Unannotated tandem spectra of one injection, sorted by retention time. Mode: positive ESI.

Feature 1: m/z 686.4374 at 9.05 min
97.101 22
158.974 23
191.136 22
256.175 18
259.210 20
265.156 19
267.235 19
279.198 18
284.811 24
285.804 17
368.778 17
403.729 16
410.258 16
444.841 17
546.666 17
618.574 18
683.535 18
686.441 100

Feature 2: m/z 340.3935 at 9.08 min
120.987 13
171.980 24
177.090 12
192.902 12
198.982 16
225.811 3
244.843 12
294.912 9
298.281 12
298.315 12
314.823 13
318.314 4
338.354 10
340.392 100

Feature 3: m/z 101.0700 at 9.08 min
100.093 40
100.107 44
101.069 100
101.252 14

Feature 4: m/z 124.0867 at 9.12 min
123.962 12
124.038 13
124.086 100
124.150 10

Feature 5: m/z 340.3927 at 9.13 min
90.971 12
117.974 11
131.052 12
186.884 8
216.921 12
226.951 10
240.088 12
265.140 9
267.163 7
293.201 13
318.804 12
326.298 17
340.394 100

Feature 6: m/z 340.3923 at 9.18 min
90.977 21
127.976 15
195.120 21
196.051 22
208.918 16
216.928 23
260.008 16
290.823 25
310.871 9
340.395 100

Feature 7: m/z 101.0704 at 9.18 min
101.069 100

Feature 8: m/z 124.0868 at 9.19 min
123.096 5
123.966 9
124.035 16
124.086 100

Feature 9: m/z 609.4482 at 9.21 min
81.028 26
115.111 61
117.091 34
173.154 100
174.146 26
185.130 41
189.168 25
214.158 49
232.194 25
272.195 45
298.739 29
302.223 24
309.227 27
598.445 32
600.427 32
606.472 35
607.488 43
609.447 62

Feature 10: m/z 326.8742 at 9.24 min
90.976 53
104.005 33
158.961 100
163.906 37
167.865 36
190.903 31
233.192 23
233.903 33
235.893 30
249.088 28
261.890 47
279.906 30
285.918 29
287.160 9

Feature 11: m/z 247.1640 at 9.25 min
124.083 100
125.089 31
148.052 32
148.088 36
165.115 33
181.967 24
213.003 14
222.982 21

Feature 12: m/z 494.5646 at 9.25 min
90.975 88
158.965 82
190.905 70
239.110 78
252.868 94
269.289 82
282.824 63
283.874 100
289.908 60
326.869 60
346.791 67
354.163 70
367.074 64
400.755 81
414.809 60
451.364 70
455.309 64
456.319 76

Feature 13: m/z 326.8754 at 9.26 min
90.976 100
108.998 23
125.082 30
129.053 30
135.000 33
157.868 15
158.962 70
184.883 30
203.108 34
263.962 10
279.897 35
280.841 28
282.850 31
287.985 46
293.255 30
295.346 8
296.782 14
325.171 27

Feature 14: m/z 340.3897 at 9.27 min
182.904 12
197.121 23
206.874 17
216.915 21
252.875 31
257.137 26
272.820 20
274.079 29
282.827 15
287.126 32
294.885 25
340.391 100

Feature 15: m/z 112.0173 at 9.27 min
97.012 100
98.964 53

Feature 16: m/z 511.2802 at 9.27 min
80.943 19
128.951 20
142.938 100
144.940 19
207.151 23
240.264 22
263.197 18
274.791 17
285.286 19
286.863 17
299.350 17
373.001 17
426.814 23
443.316 18
493.384 20
508.573 28
509.581 32
511.284 39

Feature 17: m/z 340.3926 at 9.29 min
118.969 13
134.101 22
169.031 9
184.886 16
185.189 18
189.051 16
190.889 16
206.874 13
213.105 19
229.158 13
251.939 15
252.871 13
252.918 12
265.146 16
272.923 7
282.119 16
340.392 100

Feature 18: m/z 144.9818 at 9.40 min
102.070 19
103.959 13
104.043 23
105.954 13
121.964 100
144.981 51

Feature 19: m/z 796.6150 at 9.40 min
90.981 45
115.111 35
154.966 35
181.943 45
184.881 37
198.968 36
226.949 44
227.201 100
232.131 36
246.189 51
388.270 36
404.760 42
419.197 39
508.678 44
537.511 36
671.573 38
739.977 44
796.612 77

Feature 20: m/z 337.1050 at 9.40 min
135.000 100
218.922 65
220.942 94
246.841 22
254.143 87

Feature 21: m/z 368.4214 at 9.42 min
158.976 13
184.887 12
185.893 10
218.934 23
243.945 10
252.868 11
257.224 12
284.806 12
299.859 7
310.818 6
320.834 11
320.873 10
322.806 12
322.852 5
332.833 14
342.808 11
366.423 7
368.425 100

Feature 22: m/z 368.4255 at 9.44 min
164.906 17
184.895 14
198.870 11
202.896 11
229.194 13
238.210 6
241.916 12
252.868 8
252.903 4
253.925 11
288.874 3
302.831 4
321.864 11
322.796 9
324.800 22
335.239 18
366.134 7
368.424 100

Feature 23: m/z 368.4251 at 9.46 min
82.946 6
101.064 10
184.887 9
202.902 8
209.925 17
252.872 6
253.868 10
282.315 11
299.795 12
300.859 17
302.859 6
308.902 13
326.357 13
345.956 11
351.243 9
366.142 8
368.426 100

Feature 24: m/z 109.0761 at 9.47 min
98.016 100
109.080 96

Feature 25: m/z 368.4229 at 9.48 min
90.977 5
107.965 8
132.987 6
184.888 10
204.946 6
208.887 6
252.871 8
254.867 6
271.116 8
282.824 6
298.848 8
321.914 11
324.799 8
344.187 6
347.873 5
351.244 7
366.410 5
368.424 100

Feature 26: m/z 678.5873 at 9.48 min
113.132 18
129.051 18
190.900 18
218.917 30
255.232 100
256.232 25
265.214 19
273.949 19
283.263 30
297.294 17
306.902 17
358.118 20
374.809 20
444.871 24
446.701 18
664.470 21
675.479 31
678.592 82

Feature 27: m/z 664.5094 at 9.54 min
88.047 46
101.100 50
115.112 90
117.088 50
204.932 49
227.197 79
232.199 49
233.172 50
251.089 52
298.746 52
301.217 100
326.881 48
383.153 47
431.932 51
498.917 64
662.460 58
662.603 51
664.512 69

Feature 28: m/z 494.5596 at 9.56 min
149.053 56
190.022 79
239.141 83
252.878 59
270.314 100
282.814 74
286.982 73
317.036 77
320.859 53
321.811 54
325.190 62
326.895 64
406.102 75
412.836 60
428.102 68
444.189 65
469.851 68
492.552 60

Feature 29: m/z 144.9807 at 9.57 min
95.047 7
103.956 9
104.047 15
121.965 100
123.962 20
131.961 14
144.981 74

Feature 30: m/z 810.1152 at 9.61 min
115.109 80
173.148 83
175.130 60
177.101 63
184.880 60
234.956 74
258.008 66
264.874 57
265.142 59
269.726 70
283.255 58
346.787 78
358.275 59
517.806 58
583.093 67
806.258 64
807.257 60
810.115 100

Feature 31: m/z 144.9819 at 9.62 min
102.060 20
103.955 33
107.934 22
121.912 21
121.966 100
144.981 79

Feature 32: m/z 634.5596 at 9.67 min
91.053 15
109.096 13
117.086 14
133.083 16
140.074 11
158.963 12
227.194 11
241.209 14
250.865 13
255.229 100
256.233 25
269.251 19
276.865 14
326.298 12
419.348 16
589.516 13
631.392 13
634.560 32

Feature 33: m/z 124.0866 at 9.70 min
111.123 11
124.087 100

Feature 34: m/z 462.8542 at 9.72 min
90.975 58
146.997 43
158.936 42
158.965 100
158.989 36
183.215 42
211.041 33
226.950 99
234.028 32
242.282 31
250.881 34
258.939 39
270.305 41
272.322 30
300.063 31
301.863 36
328.788 30
371.870 31

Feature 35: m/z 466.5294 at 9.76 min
82.986 17
133.085 21
135.007 23
175.028 18
183.208 18
184.211 17
184.893 29
226.945 16
232.116 16
238.842 21
252.879 23
256.290 17
265.910 19
270.322 21
296.327 17
315.829 18
460.025 19
466.533 100

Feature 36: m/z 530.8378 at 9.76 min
80.943 35
101.058 41
158.961 25
181.051 22
184.887 23
191.910 29
224.892 28
226.949 100
273.935 21
283.262 23
296.070 30
354.792 21
419.099 31
426.764 26
439.324 21
440.979 21
472.067 21
487.296 24

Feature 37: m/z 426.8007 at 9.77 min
90.974 93
135.003 76
169.194 90
182.886 66
216.921 100
218.922 63
222.863 71
226.948 91
254.895 79
266.069 69
285.830 80
289.908 73
298.332 63
315.967 81
321.859 71
383.766 64
424.479 81
425.279 64

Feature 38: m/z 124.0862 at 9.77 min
123.088 8
123.117 10
123.960 19
123.997 7
124.030 7
124.086 100
124.130 6

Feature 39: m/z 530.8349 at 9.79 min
158.958 39
176.974 34
184.886 53
190.022 31
200.899 42
210.077 31
221.260 39
223.115 30
226.953 100
227.949 34
230.960 46
284.266 34
285.303 56
314.875 57
354.807 32
362.933 36
488.807 33
513.698 34

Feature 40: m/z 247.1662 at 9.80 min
80.945 32
107.064 32
124.087 100
124.136 6
136.919 9
149.091 25
184.891 16
190.115 33
247.169 54

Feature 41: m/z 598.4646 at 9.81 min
89.057 55
107.964 57
158.968 40
226.950 100
271.191 42
273.971 43
278.272 42
317.162 46
326.901 40
375.967 36
412.398 40
432.124 39
533.471 44
559.357 37
583.568 44
592.414 44
595.500 50
596.544 44

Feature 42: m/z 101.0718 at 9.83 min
92.556 42
101.071 100

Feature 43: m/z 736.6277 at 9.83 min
173.152 40
190.903 42
191.024 44
226.951 62
241.217 100
244.961 41
301.276 43
318.843 46
360.760 42
381.003 43
430.909 66
432.273 42
435.951 42
580.970 51
603.665 45
631.437 51
734.413 49
736.630 64

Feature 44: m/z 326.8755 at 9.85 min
90.976 86
118.967 13
147.011 34
158.963 100
182.886 36
228.159 37
235.896 22
245.104 27
253.906 25
259.896 47
268.155 27
279.906 30
281.898 32
286.914 12
308.831 31
325.282 36

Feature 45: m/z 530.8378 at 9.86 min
90.978 40
112.047 26
158.963 70
184.886 26
206.877 43
226.952 100
236.972 32
239.082 27
270.877 28
282.817 28
284.806 39
297.026 32
328.330 34
344.762 31
351.911 33
427.739 29
465.225 41
511.282 32

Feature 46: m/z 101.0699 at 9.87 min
100.497 18
101.071 100

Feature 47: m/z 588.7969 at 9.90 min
130.155 72
155.172 70
185.891 73
216.921 74
226.949 78
233.163 74
246.929 79
252.818 67
255.225 100
269.253 83
283.249 92
331.201 67
347.800 72
354.910 72
433.346 65
440.760 68
470.864 69
484.691 64

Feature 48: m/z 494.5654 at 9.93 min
89.070 20
107.044 20
158.967 34
159.966 23
177.118 25
226.961 22
288.915 26
289.906 24
320.862 25
378.819 20
380.814 25
411.404 32
430.924 21
473.275 28
473.837 21
483.794 22
492.546 22
494.561 100

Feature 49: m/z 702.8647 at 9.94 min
90.981 12
106.945 16
158.963 11
159.120 12
226.951 100
228.956 16
294.869 15
362.922 11
430.915 18
484.349 15
498.894 20
499.908 16
561.350 12
684.553 18
699.457 11
699.804 12
700.035 12
700.367 14

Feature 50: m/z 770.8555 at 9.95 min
87.046 31
101.096 33
140.067 22
158.961 34
218.961 30
226.952 100
257.094 24
295.945 27
296.862 24
336.923 26
362.934 26
385.846 22
498.908 36
520.917 22
566.946 29
634.855 24
634.893 39
635.897 30

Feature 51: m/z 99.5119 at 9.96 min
78.997 10
79.019 34
87.007 10
88.005 41
88.022 54
89.001 14
97.009 100
97.029 51
98.007 25

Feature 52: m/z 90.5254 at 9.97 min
76.931 8
79.017 62
80.018 8
80.062 7
87.978 6
88.003 17
88.023 100
88.999 9

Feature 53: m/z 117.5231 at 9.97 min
86.988 61
98.962 66
100.028 72
100.956 72
107.013 72
114.958 100
115.957 34
115.987 69

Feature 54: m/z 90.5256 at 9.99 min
79.018 31
88.023 100
88.082 5
89.019 8

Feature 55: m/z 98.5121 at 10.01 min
79.000 12
79.016 16
82.995 13
86.005 19
87.004 100
87.088 16
88.002 16
88.022 20
96.007 73
96.991 12
97.011 14

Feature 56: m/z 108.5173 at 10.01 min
77.997 12
86.005 25
87.003 100
88.019 10
89.962 10
90.948 34
93.957 8
95.012 18
96.009 94
97.013 21
98.014 54
99.012 18
104.023 9
105.013 10
106.016 8

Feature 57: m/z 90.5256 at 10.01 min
79.019 59
80.931 15
87.001 30
87.087 11
88.022 100
88.097 6
89.019 15

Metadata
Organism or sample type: Homo sapiens
Mass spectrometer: maXis
Treatment: personal products before study
Time: week 0.5
Clinical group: healthy
Material: skin swab, Arm
Method: C18 positive ESI, maXis Q-TOF
Title: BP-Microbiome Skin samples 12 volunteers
